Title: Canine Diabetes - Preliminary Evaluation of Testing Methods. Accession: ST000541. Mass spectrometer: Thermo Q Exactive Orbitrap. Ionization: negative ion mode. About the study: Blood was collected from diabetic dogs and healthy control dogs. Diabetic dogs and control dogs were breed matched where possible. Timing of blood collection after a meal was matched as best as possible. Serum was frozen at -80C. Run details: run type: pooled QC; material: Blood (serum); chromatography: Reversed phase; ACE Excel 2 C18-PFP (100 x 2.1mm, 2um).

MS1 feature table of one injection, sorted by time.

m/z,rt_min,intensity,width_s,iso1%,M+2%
112.0039,1.30,6.7e4,38,-,-
242.9433,1.31,2.0e5,62,4,-
164.9568,1.31,7.7e4,63,-,-
304.9141,1.31,6.5e4,62,-,-
310.9314,1.32,3.7e4,11,-,-
88.8991,1.34,7.8e4,2,-,-
89.0763,1.34,7.3e4,1,-,-
92.0251,1.34,6.6e4,19,-,-
211.9811,1.35,3.9e4,7,-,-
256.9005,1.35,4.2e4,36,-,-
231.9553,1.36,4.3e4,36,-,-
89.0099,1.36,1.9e5,4,-,-
100.9879,1.36,1.4e5,9,-,-
330.9231,1.37,4.2e4,41,-,-
216.0310,1.39,1.2e5,3,-,-
278.0013,1.39,6.2e4,3,-,-
170.8332,1.40,3.3e4,5,-,-
94.9804,1.41,3.5e4,7,-,-
88.9006,1.41,8.1e4,3,-,-
89.0764,1.42,7.0e4,1,-,-
92.0066,1.43,1.6e5,21,-,-
178.9489,1.43,5.1e4,63,-,-
89.0749,1.44,1.1e5,2,-,-
88.8993,1.44,1.1e5,2,-,-
144.9446,1.44,3.5e4,16,-,-
178.9577,1.45,8.6e4,65,-,-
240.9105,1.46,8.9e4,64,-,-
176.9616,1.46,7.4e4,64,-,-
196.9205,1.47,1.0e5,64,-,-
268.9527,1.47,5.8e4,62,-,-
246.9704,1.47,5.2e4,65,-,-
246.9448,1.50,4.2e4,21,-,-
100.9879,1.51,1.2e5,6,-,-
89.0749,1.51,1.1e5,1,-,-
88.9006,1.52,9.0e4,1,-,-
147.0298,1.52,4.7e4,4,-,-
240.9277,1.55,1.6e5,63,-,-
224.9627,1.55,6.4e4,60,-,-
424.9201,1.55,5.7e4,63,-,-
328.9076,1.55,4.9e4,51,-,-
231.9315,1.55,4.2e4,17,-,-
227.9003,1.55,3.4e4,8,-,-
352.9308,1.56,4.5e4,23,-,-
89.0749,1.57,1.4e5,3,-,-
312.8952,1.57,4.2e4,26,-,-
88.8993,1.57,1.5e5,2,-,-
111.9733,1.57,4.2e4,58,-,-
157.9787,1.57,3.6e4,8,-,-
89.0769,1.58,6.9e4,2,-,-
88.9012,1.58,7.8e4,1,-,-
215.0045,1.58,3.6e4,3,-,-
89.0099,1.59,2.1e5,4,-,-
219.9492,1.61,3.3e4,3,-,-
89.0750,1.62,1.4e5,2,-,-
88.9015,1.62,6.0e4,2,-,-
88.9653,1.62,2.3e5,10,-,-
172.9702,1.62,5.1e4,65,-,-
284.9175,1.62,7.5e4,63,-,-
263.9391,1.63,3.5e4,61,-,-
89.0769,1.64,6.0e4,3,-,-
138.9649,1.66,5.3e4,64,-,-
184.9701,1.68,3.7e4,11,-,-
140.9860,1.69,3.7e4,15,-,-
117.9863,1.70,2.0e5,67,-,-
201.9686,1.70,1.4e5,66,-,-
88.8989,1.70,1.2e5,3,-,-
172.9404,1.71,2.7e5,64,4,-
89.0752,1.71,1.6e5,2,-,-
222.9470,1.71,9.3e4,65,-,-
88.9010,1.72,1.0e5,2,-,-
307.9289,1.73,9.0e4,65,-,-
334.9205,1.74,1.0e5,64,-,-
530.8797,1.74,3.8e4,15,-,-
118.9922,1.76,3.4e4,8,-,-
255.8220,1.76,4.9e4,7,-,-
197.8078,1.76,4.4e4,6,-,-
195.8109,1.76,4.0e4,4,-,-
418.9028,1.77,1.9e5,64,-,-
88.9652,1.78,2.3e5,11,-,-
186.9648,1.78,2.0e5,65,-,-
256.9550,1.78,5.6e4,63,-,-
134.9938,1.79,2.4e5,63,-,-
89.0751,1.79,2.0e5,2,-,-
216.9299,1.80,1.6e5,65,-,-
88.8990,1.80,1.7e5,2,-,-
89.0097,1.81,2.2e5,16,-,-
286.9333,1.81,4.5e4,38,-,-
115.0036,1.82,5.7e4,4,-,-
88.9011,1.82,7.0e4,6,-,-
208.9373,1.82,4.3e4,8,-,-
118.9873,1.84,7.7e4,65,-,-
322.9708,1.84,1.5e5,2,-,-
144.9777,1.84,4.9e4,10,-,-
92.0066,1.85,1.7e5,18,-,-
248.9786,1.85,1.2e5,2,-,-
342.9595,1.85,5.3e4,2,-,-
264.9430,1.85,4.1e4,1,-,-
280.9892,1.85,1.5e5,2,-,-
324.9793,1.85,1.5e5,2,-,-
414.9749,1.85,1.2e5,2,-,-
293.9974,1.85,5.2e4,2,-,-
430.9385,1.85,8.4e4,2,-,-
121.0296,1.85,5.2e4,47,-,-
318.9617,1.86,2.5e5,2,-,-
334.9354,1.86,2.0e5,2,-,-
294.9932,1.86,1.9e5,3,-,-
309.0170,1.86,1.3e5,2,-,-
290.9454,1.86,1.2e5,3,-,-
232.9880,1.86,7.0e4,2,-,-
84.0087,1.86,7.0e4,27,-,-
90.0174,1.86,6.8e4,2,-,-
280.9151,1.86,6.4e4,1,-,-
349.0025,1.86,4.6e4,1,-,-
510.9887,1.86,2.3e5,2,-,-
517.0072,1.86,1.2e5,1,-,-
458.9470,1.86,8.9e4,3,-,-
127.0149,1.86,8.2e4,68,-,-
324.9319,1.86,7.4e4,2,-,-
304.9729,1.86,6.5e4,2,-,-
532.9703,1.86,5.6e4,2,-,-
190.7471,1.86,1.4e5,1,-,-
330.9916,1.86,1.3e5,2,-,-
442.9767,1.86,1.2e5,2,-,-
216.0200,1.86,1.0e5,1,-,-
252.9472,1.86,8.8e4,2,-,-
650.9733,1.86,8.7e4,2,-,-
335.0071,1.87,1.1e5,1,-,-
176.9359,1.87,9.4e4,67,-,-
635.0049,1.88,2.5e5,6,-,-
88.0113,1.88,1.7e5,2,-,-
192.3081,1.89,1.9e5,2,-,-
189.0037,1.89,2.0e5,5,-,-
189.7438,1.89,2.0e5,2,-,-
396.0565,1.89,8.9e4,3,-,-
134.0364,1.90,2.0e5,1,-,-
310.9688,1.90,2.3e5,6,-,-
101.0239,1.90,2.2e5,3,-,-
827.0283,1.90,1.9e5,3,-,-
89.0420,1.91,1.1e5,2,-,-
833.0487,1.91,9.2e4,5,-,-
625.0577,1.91,2.3e5,2,-,-
620.0417,1.91,2.2e5,5,-,-
435.9577,1.91,1.8e5,2,-,-
615.0257,1.91,1.4e5,4,-,-
115.0037,1.91,9.7e4,9,-,-
641.0230,1.91,1.6e5,2,-,-
412.0516,1.92,1.7e5,3,-,-
335.0071,1.92,1.3e5,3,-,-
89.0113,1.92,1.0e5,2,-,-
100.9878,1.92,2.3e5,4,-,-
437.9667,1.92,6.7e4,2,-,-
849.0147,1.92,5.9e4,2,-,-
218.0162,1.93,1.7e5,6,-,-
176.9359,1.93,1.1e5,261,-,-
621.0109,1.93,3.9e4,1,-,-
650.9733,1.93,9.4e4,3,-,-
413.0522,1.93,4.9e4,2,-,-
330.9916,1.94,1.3e5,3,-,-
334.9354,1.94,1.8e5,4,-,-
882.9270,1.94,1.1e5,7,-,-
324.9320,1.94,1.0e5,1,-,-
349.0030,1.94,7.2e4,1,-,-
93.0076,1.95,8.8e4,167,-,-
428.0138,1.95,6.6e4,2,-,-
510.9887,1.95,2.1e5,3,-,-
517.0076,1.95,9.7e4,3,-,-
216.0201,1.96,1.1e5,3,-,-
84.0086,1.96,6.1e4,4,-,-
421.9976,1.96,6.1e4,3,-,-
220.0154,1.96,5.5e4,2,-,-
265.0265,1.96,5.4e4,2,-,-
191.2961,1.96,1.4e5,1,-,-
280.9152,1.96,7.5e4,2,-,-
130.0146,1.96,6.8e4,44,-,-
232.9881,1.96,6.6e4,3,-,-
180.9993,1.96,5.1e4,2,-,-
386.9491,1.96,4.3e4,2,-,-
309.0170,1.96,1.9e5,3,-,-
290.9452,1.96,1.5e5,3,-,-
414.9748,1.96,1.3e5,3,-,-
430.9388,1.96,1.0e5,3,-,-
304.9731,1.96,7.7e4,3,-,-
532.9699,1.96,5.2e4,1,-,-
448.9943,1.96,5.0e4,2,-,-
538.9884,1.96,3.9e4,1,-,-
342.9595,1.97,8.0e4,2,-,-
121.0295,1.97,4.6e4,15,-,-
270.9601,1.97,3.8e4,2,-,-
294.9931,1.97,2.1e5,4,17,-
280.9896,1.97,1.8e5,4,-,-
248.9786,1.97,1.3e5,3,-,-
145.0141,1.97,3.7e4,4,-,-
264.9428,1.97,3.7e4,3,-,-
170.9608,1.97,3.5e4,2,-,-
324.9794,1.97,1.4e5,4,-,-
322.9707,1.98,1.3e5,4,11,-
162.9885,1.98,4.3e4,13,-,-
148.0251,1.99,4.1e4,13,-,-
278.9797,2.01,8.6e4,15,-,-
100.9878,2.01,1.6e5,5,-,-
115.9989,2.01,4.0e4,21,-,-
112.0039,2.01,3.6e4,7,-,-
89.0099,2.02,2.3e5,5,-,-
85.0286,2.02,4.4e4,1,-,-
208.9374,2.03,5.0e4,13,-,-
184.9702,2.05,3.6e4,11,-,-
344.8797,2.05,6.0e4,14,-,-
218.9600,2.05,3.6e4,2,-,-
188.9129,2.07,2.7e5,258,-,-
88.8989,2.07,1.4e5,2,-,-
144.9229,2.07,8.0e4,237,-,-
530.8796,2.07,3.6e4,12,-,-
89.0752,2.08,1.6e5,2,-,-
195.8110,2.08,3.4e4,2,-,-
88.9012,2.08,9.1e4,1,-,-
208.9168,2.08,5.9e4,14,-,-
255.8221,2.08,4.6e4,6,-,-
257.8190,2.08,4.2e4,6,-,-
197.8079,2.08,3.7e4,5,-,-
136.9323,2.09,4.0e4,14,-,-
231.9553,2.09,3.4e4,11,-,-
100.9879,2.09,1.4e5,4,-,-
334.9198,2.09,1.1e5,14,-,-
232.9143,2.09,3.8e4,12,-,-
352.9308,2.11,4.3e4,14,-,-
246.9705,2.11,5.0e4,13,-,-
232.9745,2.12,1.6e5,14,-,-
148.9439,2.12,4.8e4,14,-,-
203.9831,2.12,3.6e4,11,-,-
230.9757,2.13,3.4e4,11,-,-
88.9653,2.13,2.3e5,11,-,-
256.9551,2.13,5.2e4,14,-,-
144.9447,2.14,3.6e4,9,-,-
89.0752,2.14,9.5e4,1,-,-
100.9879,2.15,1.4e5,4,-,-
312.8952,2.15,4.7e4,15,-,-
231.9782,2.15,4.4e4,12,-,-
138.9649,2.15,5.2e4,14,-,-
166.9243,2.16,6.5e4,14,-,-
204.9795,2.17,1.2e5,13,-,-
111.9733,2.18,3.5e4,13,-,-
374.9127,2.18,5.0e4,12,-,-
328.9075,2.18,3.9e4,14,-,-
180.8811,2.18,3.6e4,3,-,-
227.0203,2.20,3.6e4,2,-,-
96.0088,2.21,3.4e4,8,-,-
89.0755,2.21,8.3e4,1,-,-
320.8861,2.21,3.5e4,4,-,-
219.9493,2.22,4.0e4,8,-,-
260.0453,2.22,3.5e4,2,-,-
147.0298,2.22,5.6e4,4,-,-
310.9316,2.22,4.2e4,8,-,-
168.0219,2.22,3.4e4,2,-,-
194.9273,2.23,1.7e5,3,-,-
178.9577,2.23,9.4e4,261,-,-
257.0521,2.23,8.7e4,2,-,-
206.9724,2.23,7.3e4,6,-,-
144.9917,2.23,3.7e4,4,-,-
166.9655,2.23,3.6e4,3,-,-
222.9815,2.23,3.3e4,4,-,-
133.0143,2.23,2.6e5,7,-,-
198.9363,2.23,2.1e5,317,-,-
240.9278,2.23,1.6e5,307,-,-
163.0071,2.23,1.4e5,4,-,-
193.0171,2.23,1.2e5,4,-,-
237.0015,2.23,1.0e5,2,-,-
224.9627,2.23,8.2e4,293,-,-
132.8679,2.23,6.2e4,20,-,-
246.9447,2.23,5.3e4,15,-,-
91.0219,2.23,4.7e4,3,-,-
247.0235,2.23,4.4e4,3,-,-
263.0007,2.23,4.2e4,3,-,-
237.0245,2.23,3.8e4,6,-,-
209.0130,2.24,1.5e5,3,6,-
287.0627,2.24,1.5e5,2,8,-
179.0018,2.24,1.4e5,4,-,-
294.9803,2.24,1.0e5,4,-,-
103.0034,2.24,1.0e5,8,-,-
125.9503,2.24,1.0e5,4,-,-
89.0756,2.24,7.9e4,1,-,-
147.0121,2.24,6.5e4,3,-,-
331.0528,2.24,6.5e4,2,-,-
152.9862,2.24,6.0e4,4,-,-
126.9873,2.24,5.3e4,4,-,-
222.9586,2.24,3.8e4,3,-,-
149.0091,2.24,2.2e5,4,-,-
168.9812,2.24,2.1e5,4,-,-
77.0060,2.24,1.5e5,3,-,-
202.9997,2.24,1.0e5,4,-,-
140.9862,2.24,9.2e4,5,-,-
338.9701,2.24,8.2e4,4,-,-
94.9803,2.24,7.8e4,5,-,-
170.9415,2.24,4.8e4,20,-,-
148.9913,2.24,3.9e4,4,-,-
308.9597,2.24,3.9e4,4,-,-
258.9155,2.24,3.8e4,6,-,-
256.9008,2.24,3.7e4,16,-,-
264.9698,2.24,3.5e4,3,-,-
308.9153,2.24,3.5e4,6,-,-
138.9706,2.24,2.2e5,4,-,-
178.9774,2.24,1.4e5,6,-,-
277.0334,2.24,7.1e4,2,-,-
199.0280,2.24,5.2e4,5,-,-
119.0172,2.24,3.8e4,3,-,-
187.0044,2.24,3.7e4,3,-,-
128.0354,2.24,3.5e4,10,-,-
264.9472,2.24,3.4e4,3,-,-
144.0302,2.24,3.3e4,3,-,-
382.9603,2.25,8.8e4,4,-,-
246.9892,2.25,8.5e4,4,-,-
211.0020,2.25,7.3e4,5,-,-
231.8945,2.25,5.5e4,6,-,-
150.9828,2.25,5.0e4,5,-,-
188.9993,2.25,4.8e4,3,-,-
154.9742,2.25,4.3e4,7,-,-
279.0308,2.25,3.6e4,2,-,-
272.9725,2.25,3.5e4,4,-,-
99.0084,2.25,3.3e4,5,-,-
89.0238,2.25,1.4e5,171,-,-
118.9808,2.25,4.8e4,3,-,-
90.9857,2.25,4.3e4,4,-,-
226.9277,2.25,3.8e4,6,-,-
105.0191,2.25,1.3e5,6,-,-
140.9688,2.25,6.3e4,5,-,-
112.9550,2.25,4.0e4,4,-,-
101.0072,2.26,3.5e4,30,-,-
89.0097,2.27,2.3e5,15,-,-
118.9922,2.27,3.5e4,41,-,-
76.0389,2.27,1.5e5,3,-,-
189.0201,2.27,1.4e5,4,-,-
239.0203,2.27,3.3e4,5,-,-
120.0294,2.27,2.0e5,4,-,-
123.0371,2.27,7.0e4,3,-,-
204.9857,2.27,6.8e4,3,-,-
103.0221,2.27,6.3e4,4,-,-
143.0146,2.27,4.0e4,3,-,-
231.9316,2.28,3.9e4,22,-,-
100.9879,2.28,1.1e5,3,-,-
227.0202,2.28,4.4e4,3,-,-
248.9749,2.28,3.3e4,4,-,-
83.0245,2.28,1.7e5,23,-,-
92.0066,2.28,1.7e5,21,-,-
89.0748,2.29,1.1e5,2,-,-
255.8220,2.29,5.9e4,6,-,-
103.0400,2.29,4.7e4,10,-,-
88.9004,2.29,9.5e4,2,-,-
178.8840,2.29,8.0e4,223,-,-
89.0769,2.29,6.7e4,1,-,-
164.8360,2.29,6.7e4,24,-,-
88.9658,2.30,2.2e5,4,-,-
257.8190,2.30,5.7e4,7,-,-
144.9775,2.32,3.5e4,8,-,-
100.9879,2.35,1.5e5,5,-,-
88.8991,2.35,1.5e5,2,-,-
89.0099,2.36,2.3e5,13,-,-
89.0750,2.37,1.7e5,2,-,-
88.9012,2.38,1.0e5,2,-,-
89.0765,2.38,9.5e4,1,-,-
146.0095,2.39,3.4e4,3,-,-
100.9878,2.39,1.4e5,2,-,-
328.9076,2.39,5.9e4,9,-,-
124.0074,2.40,3.7e4,22,-,-
197.8079,2.41,3.6e4,5,-,-
88.9657,2.44,2.2e5,5,-,-
83.0245,2.44,1.2e5,39,-,-
88.8989,2.47,1.5e5,2,-,-
89.0753,2.48,1.9e5,2,-,-
88.9012,2.48,1.1e5,2,-,-
231.9553,2.49,3.8e4,15,-,-
100.9879,2.49,1.5e5,16,-,-
162.8391,2.52,2.1e5,11,-,-
88.9012,2.52,4.2e4,2,-,-
148.9546,2.53,1.4e5,198,-,-
266.0653,2.53,3.7e4,4,-,-
160.8420,2.54,2.2e5,12,-,-
282.0374,2.54,5.1e4,4,-,-
119.9469,2.54,3.5e4,6,-,-
92.0066,2.54,1.6e5,8,-,-
88.9655,2.55,2.3e5,7,-,-
117.0192,2.55,3.9e4,7,-,-
88.8995,2.55,1.2e5,1,-,-
170.8332,2.56,3.3e4,8,-,-
89.0751,2.59,1.2e5,2,-,-
88.9011,2.59,6.3e4,2,-,-
244.9284,2.59,3.3e4,3,-,-
89.0751,2.61,1.3e5,2,-,-
391.0325,2.62,4.8e4,10,-,-
88.9011,2.62,9.4e4,2,-,-
88.9652,2.62,2.2e5,4,-,-
308.9305,2.63,3.4e4,4,-,-
255.8221,2.65,3.6e4,6,-,-
89.0767,2.66,6.0e4,2,-,-
88.8992,2.68,8.8e4,7,-,-
88.9011,2.69,7.7e4,3,-,-
226.9277,2.69,3.3e4,2,-,-
196.9206,2.69,1.2e5,227,-,-
440.8850,2.69,3.9e4,10,-,-
320.8861,2.71,3.3e4,6,-,-
102.9486,2.73,3.9e4,9,-,-
100.9879,2.74,1.4e5,6,-,-
